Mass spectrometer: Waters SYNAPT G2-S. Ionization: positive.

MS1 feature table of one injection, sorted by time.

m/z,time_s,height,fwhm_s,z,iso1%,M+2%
269.018,1296,2.7e2,10,-,-,-
614.172,1297,5.1e2,24,-,-,-
366.404,1297,4.5e2,27,-,-,-
278.952,1297,2.4e2,16,-,-,-
343.985,1297,2.3e2,7,-,-,-
199.177,1298,2.7e2,57,-,-,-
453.202,1298,2.4e2,38,-,-,-
571.594,1298,2.4e2,9,-,-,-
198.974,1298,2.3e2,20,-,-,-
708.122,1299,3.8e2,41,-,-,-
529.508,1299,3.7e2,7,-,-,-
142.974,1299,2.4e2,43,-,-,-
528.509,1300,3.4e2,8,-,-,-
312.151,1300,2.9e2,35,-,-,-
291.071,1300,2.5e2,22,-,-,-
169.131,1301,4.5e2,26,-,-,-
360.954,1301,2.4e2,7,-,-,-
143.036,1302,3.6e2,26,-,-,-
786.228,1302,2.7e2,9,-,-,-
324.982,1303,2.6e2,14,-,-,-
230.137,1303,2.6e2,18,-,-,-
688.201,1303,2.5e2,15,-,-,-
214.949,1303,2.3e2,17,-,-,-
502.493,1304,3.6e2,22,-,-,-
312.361,1304,2.6e2,9,-,-,-
637.457,1304,2.3e2,24,-,-,-
631.113,1304,2.3e2,8,-,-,-
242.281,1305,2.3e2,27,-,-,-
368.419,1306,3.5e2,7,-,-,-
352.121,1306,2.9e2,25,-,-,-
257.960,1306,2.4e2,8,-,-,-
389.393,1308,4.3e2,18,-,-,-
230.136,1308,2.7e2,12,-,-,-
213.109,1308,2.3e2,4,-,-,-
417.028,1309,2.6e2,17,-,-,-
373.180,1309,2.5e2,36,-,-,-
762.193,1310,2.8e2,10,-,-,-
182.079,1310,2.8e2,24,-,-,-
571.589,1310,2.5e2,46,-,-,-
530.527,1310,2.5e2,16,-,-,-
